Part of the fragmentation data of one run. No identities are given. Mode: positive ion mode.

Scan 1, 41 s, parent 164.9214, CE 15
164.1221	100

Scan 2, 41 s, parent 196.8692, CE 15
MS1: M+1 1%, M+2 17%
136.9314	44
154.3867	100

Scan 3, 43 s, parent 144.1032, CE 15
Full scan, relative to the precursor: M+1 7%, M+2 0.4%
102.0557	2
144.1029	100

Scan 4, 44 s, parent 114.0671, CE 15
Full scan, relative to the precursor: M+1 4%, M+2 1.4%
111.0612	23
114.0682	100

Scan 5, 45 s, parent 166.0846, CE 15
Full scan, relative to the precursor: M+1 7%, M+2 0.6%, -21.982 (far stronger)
100.0750	27
109.0773	43
123.0557	22
124.0882	100
126.0688	19
126.1013	29
141.0676	43
148.0787	15
166.0808	59

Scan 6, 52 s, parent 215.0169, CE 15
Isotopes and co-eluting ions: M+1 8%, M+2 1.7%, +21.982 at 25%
111.0096	20
118.9188	5
118.9223	15
119.0343	10
125.0732	19
137.9599	10
139.0041	100
140.0065	8
144.0987	10
153.0663	22
157.0928	8
158.0833	10
158.1197	14
169.9795	20
172.9917	9
175.1210	13
176.2219	20
199.0245	8
200.1272	14

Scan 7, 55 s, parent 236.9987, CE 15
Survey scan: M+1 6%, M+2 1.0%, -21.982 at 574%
103.0155	27
105.0689	37
108.0448	47
109.0663	40
109.0778	40
114.0626	20
116.0489	46
118.9181	26
130.0678	43
130.8856	64
132.0826	36
132.9590	21
132.9881	20
133.0752	31
136.0517	56
136.9348	31
138.9859	28
140.1280	53
141.0631	21
148.0399	29
149.0748	24
149.9637	27
154.0696	30
156.0482	57
157.0497	39
165.0682	24
165.9749	23
177.9193	47
180.9580	24
193.0787	20
194.0842	21
196.0967	100
205.2379	27
208.0995	21
234.2941	29

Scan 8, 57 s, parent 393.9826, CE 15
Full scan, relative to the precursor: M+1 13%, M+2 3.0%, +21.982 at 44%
100.0789	33
123.9660	32
126.0571	29
129.9708	100
131.9483	47
139.0863	41
140.0004	28
143.0011	84
143.0215	42
145.9661	57
154.0090	30
155.0360	39
157.9330	34
166.0333	42
166.9313	29
173.9632	39
176.9886	34
181.0346	43
183.9464	34
187.0692	36
191.1173	39
192.9984	37
201.9586	70
202.1089	36
206.9645	63
215.0486	53
220.0969	63
221.0792	41
225.8735	36
275.9610	50
279.9837	63
285.9357	46
297.0255	26
350.0605	53
369.7670	71
379.2763	34

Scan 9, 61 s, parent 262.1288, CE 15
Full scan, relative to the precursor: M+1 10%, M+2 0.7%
108.9567	37
109.9582	62
111.9592	69
115.9703	76
118.9199	44
119.0515	46
120.9958	54
123.0446	50
130.0493	54
130.9691	25
136.0759	100
137.0429	37
139.1212	47
141.0262	38
141.1300	24
144.0667	41
144.1016	65
145.9677	26
152.0030	28
154.0334	34
155.9461	32
160.0828	24
163.0713	26
166.9145	62
166.9653	26
175.9753	41
189.0142	24
191.0691	75
194.9740	28
215.1404	50
224.9992	65
262.1281	32

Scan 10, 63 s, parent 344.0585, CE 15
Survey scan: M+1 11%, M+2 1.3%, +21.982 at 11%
110.0614	28
110.9786	19
123.9350	30
124.0726	48
128.9674	19
132.0022	22
140.9921	24
142.9821	23
150.0916	39
152.0067	19
152.0311	45
166.0699	28
167.0556	20
168.1031	55
181.1061	20
183.1501	25
187.9690	18
192.9835	20
202.1180	19
203.8494	20
209.0444	49
211.0133	27
215.0155	53
228.8888	23
240.8849	28
246.2191	19
259.1360	20
269.9456	20
271.2468	55
277.9185	25
284.0392	21
289.1465	31
300.2147	20
323.0795	27
327.1151	19
344.0592	100

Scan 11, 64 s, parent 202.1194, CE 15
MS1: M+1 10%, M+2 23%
101.0809	48
106.0404	38
107.0489	92
117.0584	51
124.0795	53
125.8542	47
136.0616	40
137.9034	38
138.9679	57
140.0186	57
144.1038	45
148.8960	98
152.8665	30
157.0918	70
158.0932	45
158.1289	87
160.8830	40
160.9928	32
161.9804	49
161.9875	34
162.9130	34
184.0811	100
187.0841	96

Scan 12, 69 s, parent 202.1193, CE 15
102.9291	51
111.1048	31
117.0596	61
130.0668	93
131.0686	51
134.0626	67
134.0930	33
150.0937	25
157.9886	34
160.0791	31
162.8760	23
165.0520	46
169.0321	100

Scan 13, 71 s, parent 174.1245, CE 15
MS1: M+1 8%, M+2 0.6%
105.0462	34
110.0268	45
110.9775	40
111.0540	34
118.9202	66
120.0430	100
124.0573	38
132.0684	77
136.9345	85
151.9546	48
156.0445	57
174.1218	45

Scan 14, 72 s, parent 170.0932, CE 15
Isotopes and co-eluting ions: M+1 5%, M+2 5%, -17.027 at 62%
109.1050	82
110.0980	51
111.0431	46
123.0892	100
124.0927	45
125.0747	57
131.9730	51
133.9109	63
137.0183	49
141.0443	77
144.0819	63
152.0084	71
154.1219	80
156.1400	43

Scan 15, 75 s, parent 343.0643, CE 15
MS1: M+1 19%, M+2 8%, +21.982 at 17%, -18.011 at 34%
107.9689	55
111.1164	60
114.9472	34
116.0705	39
118.9250	100
122.0607	45
134.1031	41
135.8993	45
136.0470	48
148.0418	67
148.0758	43
148.1080	40
148.1128	38
152.9049	34
152.9637	78
155.9015	48
157.0205	52
167.0032	40
168.1011	48
189.9396	66
193.9381	53
195.0409	86
206.0258	47
206.9849	47
209.8806	38
211.1435	38
214.9140	50
223.0142	67
242.9045	40
254.9069	45
279.1176	41
281.1218	48
289.9187	36
327.9061	36
330.1277	62
331.9913	67

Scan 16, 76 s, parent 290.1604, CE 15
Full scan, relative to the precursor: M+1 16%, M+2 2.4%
101.0572	71
101.0615	100
111.0435	22
118.9252	26
127.1397	29
128.0286	29
130.9655	60
131.9505	32
136.9323	24
144.1021	80
151.0103	25
151.8063	44
155.9502	20
159.0315	37
159.9619	21
162.9521	28
168.9730	35
168.9807	32
169.9135	52
176.0710	33
176.9908	25
185.9957	22
187.8386	29
188.0029	75
190.0340	28
190.8483	46
214.0810	33
215.0907	24
217.0950	41
222.0254	41
222.9921	27
231.8597	22
234.9115	29
263.9500	23
272.1222	33
290.1608	72

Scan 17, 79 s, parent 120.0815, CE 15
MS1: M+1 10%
103.0530	100
103.0570	44
104.0583	43
106.1420	71
113.0448	37
113.1086	62
117.0592	71
118.0645	87
120.0830	78

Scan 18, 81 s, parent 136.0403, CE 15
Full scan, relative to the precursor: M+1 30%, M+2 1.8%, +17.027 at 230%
110.0361	88
123.0649	57
136.0385	100

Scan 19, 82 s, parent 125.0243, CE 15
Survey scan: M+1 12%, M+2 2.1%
124.0527	100

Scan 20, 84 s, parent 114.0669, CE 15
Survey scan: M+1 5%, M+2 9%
112.0790	100

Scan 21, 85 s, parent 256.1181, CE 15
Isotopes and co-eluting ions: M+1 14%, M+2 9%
103.0230	45
108.0436	51
110.9730	58
112.0212	62
112.0515	56
112.0767	27
114.9505	27
128.8942	29
132.9036	54
133.9133	60
135.9821	49
142.0561	42
144.1013	31
146.9668	35
150.9069	33
150.9136	69
150.9690	100
151.1499	62
156.9959	43
161.9560	67
163.0047	27
166.9385	56
167.0288	40
170.9810	38
175.0341	38
177.0240	36
177.1020	33
181.0208	36
181.9897	47
181.9951	34
196.0878	64
205.1010	29
215.9582	51
223.9920	40
237.0177	51
240.0854	50

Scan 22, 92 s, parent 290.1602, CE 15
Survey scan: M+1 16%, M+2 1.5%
101.0608	20
107.9529	18
113.9658	10
115.0242	23
116.9081	10
124.9907	12
129.0528	31
131.9571	21
136.8748	10
139.9797	18
148.0346	15
149.9863	14
151.0104	9
158.0273	19
159.9867	11
159.9978	14
174.0929	14
184.9172	20
185.9886	15
188.0299	12
191.9977	13
201.0073	12
208.8437	11
208.8600	15
210.1088	12
212.8727	36
213.0798	14
217.0705	10
219.0526	11
222.8372	13
230.8692	11
239.0814	10
248.2600	10
262.1706	16
274.1436	11
290.1640	100

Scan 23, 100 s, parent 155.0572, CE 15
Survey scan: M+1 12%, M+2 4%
109.0799	62
130.0642	78
151.1244	100
155.0582	94

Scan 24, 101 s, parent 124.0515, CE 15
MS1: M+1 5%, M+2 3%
112.1469	100

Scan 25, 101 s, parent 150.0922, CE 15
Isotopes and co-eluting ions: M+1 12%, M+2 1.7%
105.0072	14
105.0460	23
108.0449	8
110.0361	64
130.0317	9
135.0279	11
135.0538	10
135.0649	14
136.0174	77
136.0992	15
150.0930	100

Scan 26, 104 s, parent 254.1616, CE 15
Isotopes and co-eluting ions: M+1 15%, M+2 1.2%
116.0587	26
136.0686	31
136.0773	32
139.0632	28
143.0723	25
144.0832	34
146.0588	69
152.0713	37
153.0664	39
154.0606	26
154.0662	89
155.1365	35
159.0720	29
161.0550	39
162.0359	39
164.0035	31
164.1015	31
165.0766	43
167.0745	100
168.0833	64
176.0725	37
180.0811	78
180.0866	34
180.1039	35
185.1117	30
191.0659	29
191.0917	25
192.0670	49
192.1006	27
194.1353	29
195.1111	28
201.0661	25
208.0775	44
210.0889	37
210.1121	38
236.0955	25

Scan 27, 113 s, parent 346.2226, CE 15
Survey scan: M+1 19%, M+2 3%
132.0450	28
167.1083	4
172.0380	100
173.0423	8
175.0906	6
177.0419	5
177.0545	7
178.0863	6
184.0770	5
185.0515	4
188.0689	4
197.0729	5
205.1043	4
217.0291	4
264.0065	5
273.0278	7
280.2543	4
302.1014	6
330.0565	4
346.2232	9

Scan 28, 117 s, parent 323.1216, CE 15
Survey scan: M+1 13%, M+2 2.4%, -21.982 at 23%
161.0035	11
161.0073	9
162.0123	14
179.9698	29
188.0154	34
189.0227	8
193.9842	8
201.0228	13
206.9792	21
215.0034	8
216.0099	17
217.0134	7
217.0217	7
218.9792	14
219.0230	12
220.0303	10
229.0191	8
232.0303	30
233.0373	100
234.0427	13
234.9741	27
246.0446	85
252.0027	30
260.0242	65
261.0319	69
262.0398	10
264.0020	40
265.0060	10
279.0254	16
279.9959	81
280.0313	9
280.9965	7
295.0195	18
306.0982	13
308.0290	45
323.1213	24

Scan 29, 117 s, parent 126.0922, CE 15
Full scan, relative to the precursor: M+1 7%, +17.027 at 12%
100.0333	42
126.0945	100

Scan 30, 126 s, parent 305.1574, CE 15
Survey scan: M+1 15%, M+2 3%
107.0890	77
117.0730	49
119.0392	35
119.0521	62
119.0895	37
125.0959	46
126.0532	43
128.0655	39
135.0796	45
152.0661	40
153.0683	100
160.0771	55
167.0681	40
167.0739	63
167.0795	35
171.0452	35
172.0844	37
173.9989	64
174.0746	36
182.0808	36
185.0639	48
186.0927	44
188.1107	40
190.0846	37
192.0138	36
195.0957	35
204.1007	45
207.0917	46
207.1109	41
210.0580	38
212.8049	69
217.0580	42
240.0962	40
264.0705	46
270.1826	35
287.1343	37

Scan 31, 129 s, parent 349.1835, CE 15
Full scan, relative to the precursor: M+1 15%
108.0801	4
120.0790	3
120.0835	5
123.0268	3
127.0396	3
130.0675	3
132.9983	5
135.0687	3
138.0556	3
145.0272	6
148.0723	5
150.0902	4
157.0797	3
161.0610	3
164.0705	7
166.0866	3
176.0717	26
177.0723	4
185.0627	2
205.0556	3
207.0661	5
217.9910	3
253.0376	3
257.0468	3
269.0375	3
279.3056	4
280.7122	4
287.1266	3
296.0549	3
305.1322	4
310.2328	3
321.7886	6
324.1039	3
332.1104	3
333.1454	3
349.1836	100

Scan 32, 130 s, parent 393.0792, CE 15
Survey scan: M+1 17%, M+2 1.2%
103.0575	6
144.0818	6
152.1457	4
160.0772	7
173.0540	6
199.0241	11
199.9796	6
201.0615	6
201.1698	4
202.0713	8
202.0885	10
203.0753	5
216.0893	100
217.0855	9
217.0940	7
217.9871	7
218.0821	9
219.0697	8
219.1020	5
220.0978	11
221.0783	5
225.0656	6
226.0741	9
230.1047	11
231.0646	5
233.0784	4
240.0864	44
240.0929	23
241.0870	4
268.0803	6
274.0760	4
300.1106	33
301.1096	9
335.1076	5

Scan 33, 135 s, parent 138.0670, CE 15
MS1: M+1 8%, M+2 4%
115.0532	43
116.0581	49
122.0361	100
123.0411	27

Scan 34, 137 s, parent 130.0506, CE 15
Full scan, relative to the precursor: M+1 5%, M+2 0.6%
117.0601	60
118.8894	27
130.0483	23
130.0542	100

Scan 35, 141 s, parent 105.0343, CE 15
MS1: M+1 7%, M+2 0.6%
104.0000	7
105.0343	100

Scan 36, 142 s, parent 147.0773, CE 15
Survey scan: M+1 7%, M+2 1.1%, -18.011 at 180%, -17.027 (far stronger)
101.0208	26
103.0534	100
116.0600	74
120.0816	57
123.0797	47
128.0655	50
131.0747	29
132.0559	57
132.0809	53
145.1015	26

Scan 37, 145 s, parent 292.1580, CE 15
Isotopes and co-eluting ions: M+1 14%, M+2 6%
103.0588	30
109.0656	15
117.0001	42
120.0833	33
122.0370	16
125.0512	17
130.0842	23
133.1014	24
137.0592	20
140.0003	14
141.8382	15
142.0705	22
144.1021	39
145.0161	20
147.9111	16
149.0827	17
152.0382	15
153.0563	39
160.9921	15
161.0611	15
176.9616	44
181.0894	15
186.0911	18
187.9782	21
203.0724	20
204.0644	15
207.1042	25
220.0611	18
220.1178	17
230.2852	19
239.1723	15
257.1099	18
260.8945	17
262.0537	17
278.1288	15
292.1581	100

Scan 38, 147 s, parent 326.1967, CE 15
105.0704	44
119.0521	54
126.0368	47
151.0479	51
157.0644	41
165.0542	90
172.9890	73
173.0240	43
177.0530	71
180.0751	58
181.0863	42
182.0850	52
183.0802	46
183.1177	66
187.0063	42
188.0070	100
193.1025	62
209.8755	73
219.0706	43
221.0474	42
236.1738	51
245.0741	53
247.0285	46
248.0150	41
252.0661	42
252.1308	42
269.1487	43
270.1042	46
283.0299	49
291.0761	43
305.2405	80
307.1564	73
308.1516	41
309.0867	71
310.0962	61
312.0890	41

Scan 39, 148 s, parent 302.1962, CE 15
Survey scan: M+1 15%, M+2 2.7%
113.8487	13
115.0546	13
115.8985	7
117.0699	12
130.0543	7
130.0633	10
139.0554	7
141.0922	8
143.0872	12
144.1020	13
160.9907	9
163.0434	9
174.0149	8
174.0251	7
174.0920	16
174.9850	9
176.0406	14
178.8326	9
185.0833	7
189.9738	7
191.0052	7
193.0907	8
202.0710	7
206.1180	7
210.0726	11
220.0314	7
227.0294	6
231.9308	6
236.0936	11
243.1223	17
245.2644	7
270.8777	10
284.2578	9
285.9171	8
287.0887	8
302.1961	100

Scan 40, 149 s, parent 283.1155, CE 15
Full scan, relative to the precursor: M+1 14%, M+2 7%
115.0536	3
119.0741	1
121.0303	2
121.0780	1
130.0667	4
134.0613	2
144.0450	2
148.0739	2
148.1130	2
156.0461	2
159.0790	2
159.1374	2
160.1117	2
165.0701	1
166.0530	3
170.0830	2
171.0660	1
174.1736	2
175.0063	2
176.0614	2
180.0694	1
188.0689	2
194.1174	2
200.0058	2
201.0074	3
204.9576	2
210.1139	2
211.0870	2
222.9985	2
223.0932	3
237.1319	1
239.2353	2
244.9619	3
251.1773	2
265.1487	2
283.1150	100

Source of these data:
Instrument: Waters SYNAPT G2-S
